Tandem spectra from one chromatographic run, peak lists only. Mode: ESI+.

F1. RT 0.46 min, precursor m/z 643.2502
643.242; 999
330.107; 99
321.098; 25

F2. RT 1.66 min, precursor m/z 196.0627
108.044; 999
80.049; 747
136.039; 366
109.048; 53
81.054; 40
178.048; 33
92.049; 28
150.052; 27
110.059; 24

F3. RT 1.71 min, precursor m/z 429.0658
385.072; 999
252.017; 806
403.081; 759
270.029; 650
226.039; 436
234.006; 364
178.049; 336
208.029; 290
196.060; 279
190.016; 253
359.089; 245
367.062; 235
386.074; 185
239.023; 181

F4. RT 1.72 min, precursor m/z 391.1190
178.050; 999
196.060; 732
136.039; 470
179.053; 96
197.062; 89
108.044; 63
152.071; 42
137.043; 26

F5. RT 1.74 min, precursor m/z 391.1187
178.049; 999
196.060; 717
136.039; 484
179.052; 107
197.064; 88
108.043; 54
152.070; 51
137.042; 30
110.060; 27

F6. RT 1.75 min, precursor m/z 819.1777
447.070; 999
429.061; 547
448.073; 201
385.070; 197
403.081; 191
430.062; 64
449.072; 63
386.074; 30
270.022; 28
359.091; 22

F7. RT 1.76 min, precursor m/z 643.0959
448.034; 999
445.032; 898
448.535; 339
451.045; 285
469.049; 153
446.036; 144
449.038; 121
196.061; 97
401.036; 68
218.043; 68
464.045; 65
427.022; 54
428.029; 54
463.046; 49

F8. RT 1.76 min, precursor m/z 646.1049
644.011; 999
448.032; 314
448.536; 220
451.045; 157
449.034; 66
469.046; 49
218.041; 45
450.036; 44
452.030; 36
369.020; 34
240.021; 26
450.530; 24
202.182; 23
271.988; 22

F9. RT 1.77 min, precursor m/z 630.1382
240.024; 999
415.071; 235
196.060; 126
241.030; 88
196.035; 88
218.042; 75
416.070; 54
451.039; 54
178.052; 48
471.030; 47
417.069; 27
389.106; 25
453.030; 23
482.993; 21

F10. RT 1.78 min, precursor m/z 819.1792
447.071; 999
429.060; 457
448.075; 164
385.070; 148
430.059; 87
403.082; 80
431.067; 42
449.068; 32
404.083; 30
624.110; 29
218.042; 24
240.025; 22
475.997; 20

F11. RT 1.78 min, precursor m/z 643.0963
448.035; 999
445.034; 922
448.538; 705
446.033; 315
469.051; 262
451.039; 254
450.027; 211
449.029; 157
463.044; 152
449.533; 134
218.040; 113
441.537; 106
196.059; 90
427.024; 88

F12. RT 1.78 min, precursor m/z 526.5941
332.041; 999
196.060; 837
341.044; 631
178.050; 504
467.022; 448
197.062; 445
479.048; 431
320.041; 332
252.019; 282
485.022; 266
333.030; 239
523.662; 202
480.044; 189

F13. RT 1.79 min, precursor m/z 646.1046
644.011; 999
448.033; 490
448.536; 138
451.040; 127
218.039; 103
449.030; 77
469.055; 76
441.032; 55
450.035; 44
457.040; 31
482.980; 30
452.039; 29
360.013; 27
328.058; 25

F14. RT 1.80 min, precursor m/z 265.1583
120.080; 999
103.054; 405
121.082; 104
93.068; 71
208.028; 66
178.049; 65
110.069; 63
91.055; 56
226.043; 54
104.049; 53
136.038; 41

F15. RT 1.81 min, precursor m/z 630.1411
240.026; 999
241.025; 166
415.068; 130
196.057; 91
451.039; 85
218.041; 73
416.072; 71
417.085; 61
482.981; 61
279.989; 49
407.077; 41
534.976; 41

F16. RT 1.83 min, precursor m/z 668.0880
622.031; 999
473.027; 140
429.035; 135
471.029; 119
623.045; 91
474.029; 48

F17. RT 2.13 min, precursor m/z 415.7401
185.165; 999
213.160; 452
371.156; 337
412.219; 314
72.080; 285
157.096; 224
129.102; 219
244.128; 214
266.142; 205
226.119; 204
284.124; 195
186.166; 192
86.096; 159
248.161; 137

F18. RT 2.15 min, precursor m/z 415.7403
185.164; 999
213.160; 638
72.081; 607
86.096; 521
129.102; 487
412.218; 408
371.159; 380
248.161; 365
284.123; 348
157.097; 345
266.140; 322
244.128; 279
70.065; 236
209.089; 214

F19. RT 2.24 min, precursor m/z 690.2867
230.112; 999
330.128; 466
231.116; 172
622.034; 131
213.086; 120
133.059; 116
372.082; 73
131.001; 60
344.112; 55
226.956; 50
544.880; 47
85.027; 46
104.051; 46
361.138; 46

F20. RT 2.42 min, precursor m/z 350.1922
156.076; 999
187.144; 781
110.071; 583
269.164; 271
101.071; 235
217.081; 203
86.097; 201
142.122; 175
143.117; 161
74.058; 139
189.085; 116
188.147; 114
169.132; 85
215.141; 79

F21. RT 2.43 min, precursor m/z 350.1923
156.076; 999
187.144; 726
110.071; 563
86.096; 250
74.059; 153
217.081; 152
189.086; 141
269.162; 133
157.079; 118
251.151; 83
142.123; 80
101.070; 79
169.134; 78
166.060; 65

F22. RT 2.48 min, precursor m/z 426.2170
244.166; 999
217.082; 432
237.122; 232
181.061; 181
245.078; 181
72.080; 161
88.039; 143
129.104; 141
102.054; 133
265.122; 130
136.074; 128
226.156; 110
245.169; 104
84.081; 103

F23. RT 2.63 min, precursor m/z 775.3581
302.134; 999
456.211; 250
157.084; 211
474.219; 146
775.358; 142
403.181; 130
303.135; 112
343.125; 111
740.315; 94
70.068; 85
454.193; 76
337.148; 74
469.169; 68
213.083; 66

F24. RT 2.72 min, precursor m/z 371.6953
156.076; 999
110.070; 470
86.095; 376
131.081; 334
269.163; 294
343.144; 172
251.151; 169
316.150; 122
325.130; 122
173.128; 102
125.107; 79
327.172; 77
295.122; 73
95.059; 73

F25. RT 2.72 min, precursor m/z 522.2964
213.159; 999
185.164; 814
372.697; 403
416.213; 380
300.194; 254
373.201; 181
416.718; 172
72.080; 162
157.094; 145
86.096; 144
186.172; 122
412.217; 111
185.093; 102
284.125; 97

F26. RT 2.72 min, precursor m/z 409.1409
391.125; 999
301.093; 536
392.131; 148
302.095; 142
257.102; 130
319.105; 112
255.088; 110
325.130; 89
343.138; 87
295.120; 71
273.101; 64
307.118; 62
120.081; 56
146.024; 52

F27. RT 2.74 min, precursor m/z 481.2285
120.081; 999
130.049; 198
263.101; 173
147.075; 150
235.108; 112
121.083; 98
479.213; 94
110.072; 91
195.087; 64
264.106; 61
217.098; 58
225.098; 57
191.114; 50
103.053; 45

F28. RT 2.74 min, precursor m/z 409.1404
391.126; 999
301.094; 635
136.076; 174
319.099; 125
392.120; 121
129.102; 114
229.112; 91
325.135; 91
257.106; 75
343.144; 74
273.099; 74
302.092; 72
307.120; 62
347.133; 59

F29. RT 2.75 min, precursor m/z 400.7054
156.077; 999
249.122; 333
169.095; 278
120.080; 258
231.111; 227
186.088; 217
121.083; 195
212.121; 171
268.164; 166
255.142; 146
270.148; 142
70.067; 137
86.096; 131
157.078; 124

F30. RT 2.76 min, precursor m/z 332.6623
156.076; 999
136.075; 650
110.071; 514
253.128; 363
235.119; 318
120.080; 297
237.122; 288
74.060; 130
70.065; 112
192.102; 104
174.091; 101
137.079; 89
135.067; 88
84.044; 76

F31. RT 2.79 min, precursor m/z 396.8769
120.080; 999
201.122; 140
147.111; 116
130.087; 110
121.082; 89
202.126; 83
237.121; 82
229.117; 80
183.113; 67
129.102; 63
235.108; 58
86.097; 56
101.070; 55
110.073; 52

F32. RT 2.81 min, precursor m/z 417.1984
120.080; 999
110.071; 230
225.098; 103
371.166; 91
235.108; 81
121.084; 80
195.087; 71
86.096; 52
201.123; 51
217.097; 50
282.123; 43
263.103; 41
197.101; 33
207.088; 32

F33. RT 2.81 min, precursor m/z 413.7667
120.080; 999
110.071; 324
225.099; 117
195.086; 101
371.169; 101
235.105; 96
217.095; 79
167.093; 73
282.124; 71
338.182; 68
273.122; 68
86.096; 68
393.068; 65
215.137; 64

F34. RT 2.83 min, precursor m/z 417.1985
120.080; 999
110.070; 298
195.087; 147
235.108; 111
121.085; 102
225.100; 74
371.169; 68
263.100; 65
201.124; 63
217.096; 61
282.120; 52
372.165; 41
338.181; 38
208.072; 37

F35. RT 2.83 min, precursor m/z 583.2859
258.109; 999
136.075; 645
129.066; 455
102.054; 377
488.286; 348
454.727; 285
417.243; 272
549.229; 205
393.167; 201
221.091; 190
187.069; 178
247.110; 170
574.269; 168
259.108; 166

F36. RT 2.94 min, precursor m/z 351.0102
253.166; 999
270.191; 723
70.064; 393
215.139; 207
341.266; 195
254.167; 186
211.148; 123
185.100; 115
115.088; 107
138.065; 103
284.171; 97
112.086; 88
169.134; 83
72.080; 76

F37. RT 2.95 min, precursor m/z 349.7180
253.166; 999
70.065; 599
270.192; 491
86.096; 259
72.080; 163
341.265; 132
254.168; 131
271.196; 100
215.139; 99
211.148; 88
115.086; 85
299.218; 84
113.072; 71
157.108; 54

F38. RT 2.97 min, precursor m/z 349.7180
253.165; 999
70.065; 954
86.095; 470
270.196; 384
72.080; 303
215.139; 244
170.060; 228
254.169; 203
156.077; 153
211.154; 144
159.095; 123
185.101; 107
341.266; 100
186.123; 100

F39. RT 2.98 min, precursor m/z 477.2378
477.231; 999
129.102; 106
131.049; 63
183.107; 59
159.090; 58
120.081; 54
84.079; 53
279.132; 53
381.135; 53
376.096; 52
130.050; 51
86.097; 43
130.086; 43
301.154; 43

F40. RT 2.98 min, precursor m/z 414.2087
273.124; 999
138.090; 425
260.092; 320
255.113; 252
274.124; 185
200.069; 144
277.117; 104
256.113; 84
261.096; 72
124.075; 72
168.066; 63
139.094; 55
227.119; 46
214.085; 43

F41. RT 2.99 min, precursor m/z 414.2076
273.123; 999
138.090; 643
260.091; 394
255.113; 316
200.071; 225
274.127; 158
124.076; 120
277.118; 96
168.064; 85
227.117; 71
256.116; 51
257.091; 47
108.044; 46
214.084; 46

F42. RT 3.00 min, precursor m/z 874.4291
401.203; 999
402.206; 202
614.281; 103
502.252; 95
757.332; 84
456.210; 77
284.126; 65
286.140; 62
615.279; 59
457.212; 45
474.224; 45
403.214; 44
589.286; 37
213.088; 36

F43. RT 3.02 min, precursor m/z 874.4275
401.204; 999
614.280; 311
402.204; 146
286.142; 139
502.253; 139
739.323; 114
284.125; 112
475.222; 108
615.282; 94
359.165; 83
456.194; 64
622.020; 61
589.278; 58
458.213; 57

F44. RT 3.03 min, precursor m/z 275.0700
120.080; 999
103.053; 374
84.959; 111
229.058; 90
91.053; 77
201.068; 68
203.044; 53
107.047; 51
183.911; 49
173.073; 48
187.053; 47
171.110; 44
155.060; 41
234.949; 40

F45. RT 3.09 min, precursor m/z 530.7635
120.080; 999
263.102; 448
118.086; 290
228.134; 248
84.044; 231
235.104; 223
416.702; 203
101.071; 200
215.137; 178
229.117; 166
72.080; 137
183.109; 135
385.186; 126
286.172; 120

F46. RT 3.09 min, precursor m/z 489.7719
306.144; 999
120.080; 998
159.112; 564
343.162; 547
86.096; 503
201.124; 458
205.096; 428
187.107; 422
229.117; 420
129.102; 369
188.070; 304
288.137; 218
230.079; 179
84.081; 164

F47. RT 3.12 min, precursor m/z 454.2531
317.115; 999
304.081; 554
321.109; 429
138.091; 348
299.100; 256
86.095; 193
124.075; 129
246.123; 117
343.162; 116
452.251; 115
120.080; 112
230.078; 105
303.099; 96
205.089; 95

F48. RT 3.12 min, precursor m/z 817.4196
440.250; 999
441.251; 198
817.415; 123
294.178; 123
343.196; 110
587.260; 67
173.074; 64
644.002; 62
541.302; 53
672.348; 53
198.123; 50
552.110; 49
815.383; 48
543.293; 44

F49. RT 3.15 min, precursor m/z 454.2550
317.112; 999
321.110; 350
138.091; 274
299.102; 201
304.081; 187
303.095; 89
86.096; 77
319.094; 56
286.073; 51
201.121; 51
124.074; 50
70.064; 48
318.115; 45
168.065; 36

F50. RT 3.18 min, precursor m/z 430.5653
273.123; 999
209.103; 586
156.076; 547
322.187; 469
120.081; 455
423.235; 252
110.071; 233
169.097; 196
274.125; 162
291.137; 152
424.239; 109
192.077; 105
326.185; 103
74.059; 92

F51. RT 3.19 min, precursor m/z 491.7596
187.107; 999
251.150; 308
223.154; 160
298.138; 134
188.112; 102
120.080; 94
110.072; 91
70.064; 81
445.208; 78
169.098; 69
288.152; 55
270.149; 51
252.151; 45
178.137; 44

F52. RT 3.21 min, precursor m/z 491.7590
187.107; 999
251.148; 252
229.152; 111
188.111; 109
70.066; 105
223.155; 104
298.140; 82
120.080; 64
340.120; 57
445.205; 57
166.084; 55
417.212; 53
473.174; 53
490.184; 52

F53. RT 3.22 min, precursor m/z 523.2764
187.109; 999
209.101; 465
322.187; 451
229.123; 324
521.251; 312
133.085; 248
102.057; 200
279.138; 195
85.028; 186
203.104; 181
373.003; 169
518.250; 155
286.103; 141
514.826; 141

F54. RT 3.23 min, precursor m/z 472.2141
317.113; 999
299.103; 974
318.116; 195
300.106; 188
124.076; 69
281.093; 68
335.121; 67
138.091; 65
182.082; 52
183.089; 28
282.093; 21

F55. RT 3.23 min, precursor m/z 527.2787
187.107; 999
525.288; 877
322.188; 244
209.102; 209
188.111; 120
120.081; 91
323.190; 50
288.156; 48
411.222; 37
70.065; 36
445.202; 34
279.148; 32
298.139; 31
490.279; 29

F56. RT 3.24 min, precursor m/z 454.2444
317.113; 999
229.155; 342
304.082; 259
321.108; 222
138.091; 220
299.104; 151
120.081; 149
280.141; 131
110.072; 126
156.076; 82
168.063; 76
303.099; 69
423.242; 57
150.054; 54

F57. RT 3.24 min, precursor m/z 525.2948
525.288; 999
187.107; 917
209.103; 608
322.187; 444
70.065; 237
120.080; 219
169.096; 165
298.141; 140
110.071; 125
181.108; 124
192.075; 124
188.109; 105
376.200; 101
166.060; 81

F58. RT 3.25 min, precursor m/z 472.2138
317.113; 999
299.103; 904
318.116; 184
300.107; 157
281.091; 83
138.090; 72
124.075; 63
335.122; 61
182.082; 57
183.085; 29
319.119; 24

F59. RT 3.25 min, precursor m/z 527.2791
187.108; 999
525.288; 311
209.103; 225
322.187; 223
188.111; 96
120.079; 68
323.191; 65
298.138; 59
70.064; 56
445.203; 56
288.157; 45
210.109; 44
181.112; 43
300.191; 41

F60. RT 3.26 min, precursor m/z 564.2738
520.277; 999
245.077; 920
226.155; 598
491.175; 474
217.082; 449
346.127; 351
181.061; 247
328.111; 242
355.196; 221
312.190; 209
313.193; 172
136.075; 167
218.084; 159
265.120; 157

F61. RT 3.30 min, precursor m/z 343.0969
307.071; 999
172.039; 494
146.060; 466
325.080; 332
86.097; 206
162.055; 140
134.061; 135
308.077; 111
160.045; 92
144.042; 91
72.081; 81
104.049; 79
326.077; 75
120.045; 73

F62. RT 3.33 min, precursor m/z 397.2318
173.128; 999
244.130; 354
129.102; 342
86.096; 304
391.199; 246
373.190; 188
120.079; 161
226.118; 157
201.124; 113
304.163; 106
174.131; 100
233.165; 100
261.159; 86
84.081; 75

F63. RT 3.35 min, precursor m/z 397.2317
173.128; 999
129.102; 536
86.096; 468
244.130; 282
226.119; 261
391.198; 193
120.081; 177
84.081; 131
233.165; 110
373.190; 106
363.204; 105
201.125; 82
174.130; 81
203.139; 74

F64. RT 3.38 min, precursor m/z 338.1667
86.096; 999
188.917; 447
143.121; 364
130.064; 331
269.084; 315

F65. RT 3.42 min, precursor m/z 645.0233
229.154; 999
120.080; 718
645.014; 691
86.096; 576
643.361; 484
136.075; 440
643.259; 422
215.136; 313
622.034; 303
234.123; 295
70.065; 283
311.172; 270
85.028; 262
286.180; 244

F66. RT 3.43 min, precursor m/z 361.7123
173.129; 999
129.101; 861
180.065; 599
86.096; 430
120.081; 407
162.053; 383
244.130; 382
226.117; 282
209.092; 230
84.080; 205
184.109; 158
128.106; 157
163.056; 133
304.167; 129

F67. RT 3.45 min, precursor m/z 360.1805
86.097; 999
180.064; 220
120.080; 206
196.897; 168
199.181; 162
173.130; 156
153.071; 150
245.192; 144
209.091; 131
212.035; 125
251.095; 125
340.072; 125
79.056; 121
226.124; 121

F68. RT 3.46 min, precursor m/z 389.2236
188.070; 999
86.096; 530
146.059; 494
157.132; 491
159.094; 156
144.079; 124
189.073; 112
205.095; 106
208.058; 71
87.100; 64
372.092; 57
126.090; 49

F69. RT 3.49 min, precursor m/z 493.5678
237.122; 999
136.075; 500
110.070; 468
120.080; 266
485.719; 230
235.117; 224
486.216; 167
371.169; 118
458.196; 98
192.099; 92
70.064; 92
238.125; 90
486.731; 83
219.114; 79

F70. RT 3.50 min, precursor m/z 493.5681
237.122; 999
110.071; 658
136.075; 576
120.079; 246
283.143; 182
238.129; 172
485.720; 167
235.120; 157
166.061; 140
74.059; 139
369.170; 120
207.122; 95
195.089; 91
192.101; 90

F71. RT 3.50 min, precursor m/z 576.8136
286.177; 999
322.186; 409
215.137; 401
169.096; 217
287.175; 195
209.102; 171
425.217; 140
120.080; 135
141.104; 129
249.121; 124
229.159; 119
518.263; 118
70.064; 109
473.749; 109

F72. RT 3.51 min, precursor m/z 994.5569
768.379; 999
994.550; 648
769.381; 395
770.383; 84
768.292; 35
508.240; 30
671.328; 30
771.400; 28
324.223; 22
644.011; 22
735.413; 22
695.094; 22
366.144; 22
379.207; 22

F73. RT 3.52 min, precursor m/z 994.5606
768.378; 999
769.383; 453
770.383; 110
671.324; 57
644.006; 29

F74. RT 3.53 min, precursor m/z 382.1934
380.181; 999
287.146; 552
120.078; 484
348.970; 374
241.070; 355

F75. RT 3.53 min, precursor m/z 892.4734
531.255; 999
694.327; 367
532.256; 228
695.326; 130
385.186; 105
746.388; 103
284.143; 96
533.262; 95
889.381; 78
226.950; 71
362.212; 64
248.126; 56
420.213; 56
728.380; 53

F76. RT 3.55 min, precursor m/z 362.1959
359.683; 999
302.899; 807
133.086; 676
360.178; 666
196.144; 585
327.027; 585
296.121; 575

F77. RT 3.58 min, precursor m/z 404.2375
173.128; 999
387.094; 643
303.145; 586
401.197; 565
388.106; 544
244.124; 539
226.112; 492
201.123; 450
401.689; 429
391.195; 397
347.165; 387
231.151; 376
237.116; 356
385.184; 350

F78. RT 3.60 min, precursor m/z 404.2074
401.689; 999
401.194; 688
129.106; 655
130.066; 466
244.128; 419
173.124; 385

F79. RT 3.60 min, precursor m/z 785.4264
710.376; 999
622.031; 731
571.315; 689
718.203; 613
783.363; 605
764.472; 537
156.080; 529
161.093; 487
301.035; 487

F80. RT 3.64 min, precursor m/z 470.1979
420.155; 999
438.165; 324
421.156; 263
402.141; 234
403.149; 153
360.142; 136
439.170; 127
377.150; 126
392.156; 105
376.135; 87
347.134; 85
393.158; 83
345.110; 80
361.140; 79

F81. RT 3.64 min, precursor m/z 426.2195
426.214; 999
180.101; 53
70.064; 51
99.990; 47
375.675; 41
423.209; 40
343.097; 34
126.127; 31
407.061; 29
400.129; 28
408.050; 26
343.150; 26
227.080; 25

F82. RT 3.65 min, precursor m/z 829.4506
829.441; 999
582.769; 47
59.957; 42
574.654; 32
632.222; 32
827.374; 31
205.129; 30
378.137; 29
143.074; 28
509.129; 26

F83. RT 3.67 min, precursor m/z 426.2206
426.215; 999
423.203; 139
197.126; 64
230.122; 51
180.106; 43

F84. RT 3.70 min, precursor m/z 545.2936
542.271; 999
543.279; 357
529.247; 292
143.119; 241
542.775; 238
169.098; 233
205.085; 223
229.152; 202
385.147; 179
86.094; 176
391.119; 176
133.085; 173
526.729; 160
542.195; 160

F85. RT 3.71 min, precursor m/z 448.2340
448.229; 999
405.160; 62
445.722; 61
424.203; 57
359.155; 51
302.143; 42
430.098; 41
387.137; 40
177.008; 39
357.020; 36
89.056; 36
370.129; 35
391.198; 34
191.072; 34

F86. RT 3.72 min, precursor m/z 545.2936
545.286; 999
542.276; 113
474.000; 60
470.206; 59
133.086; 56
136.074; 52
156.076; 51
155.074; 50
506.669; 50
281.166; 49
527.131; 49
215.137; 47
478.047; 46
525.299; 46

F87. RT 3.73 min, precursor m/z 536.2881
251.121; 999
446.260; 590
413.134; 390
279.116; 310
104.051; 277
120.080; 222
206.098; 195
428.249; 182
248.161; 147
447.262; 144
280.117; 127
229.155; 110
282.145; 84
207.111; 78

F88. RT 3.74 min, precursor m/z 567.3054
567.299; 999
564.798; 101
564.286; 61
565.289; 47
237.123; 44
133.083; 42
556.808; 27
243.126; 27
565.235; 26
565.753; 24
485.150; 23
238.131; 21
289.101; 21
364.170; 21

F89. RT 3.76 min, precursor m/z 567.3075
564.285; 999
237.124; 885
564.781; 647
133.086; 540
565.313; 403
236.119; 325
389.250; 319
565.165; 260
136.073; 254
238.119; 244
265.115; 244
437.235; 234
159.091; 228
255.188; 228

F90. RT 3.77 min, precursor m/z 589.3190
589.312; 999
586.304; 151
586.800; 54
133.083; 37
587.295; 27
89.059; 27
393.214; 26
347.162; 23
516.205; 21
344.185; 21
191.065; 21
227.175; 19
318.124; 19
408.106; 19

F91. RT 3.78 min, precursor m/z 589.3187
589.312; 999
586.297; 131
586.812; 99
587.289; 57
133.084; 56
587.800; 47
137.058; 28
86.095; 25
542.259; 23
159.065; 22
261.134; 22
570.262; 20
146.060; 20
217.124; 20

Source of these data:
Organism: Homo sapiens
Acquired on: maXis
Preparation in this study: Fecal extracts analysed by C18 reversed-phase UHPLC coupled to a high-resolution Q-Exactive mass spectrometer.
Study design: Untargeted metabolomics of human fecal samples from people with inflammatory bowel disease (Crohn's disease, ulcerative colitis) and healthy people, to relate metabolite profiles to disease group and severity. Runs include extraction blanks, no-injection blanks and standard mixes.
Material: feces
Clinical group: ulcerative colitis
Title: IBD Severity Part 2 Human Samples
Keywords: Human, IBD, Fecal, Serum
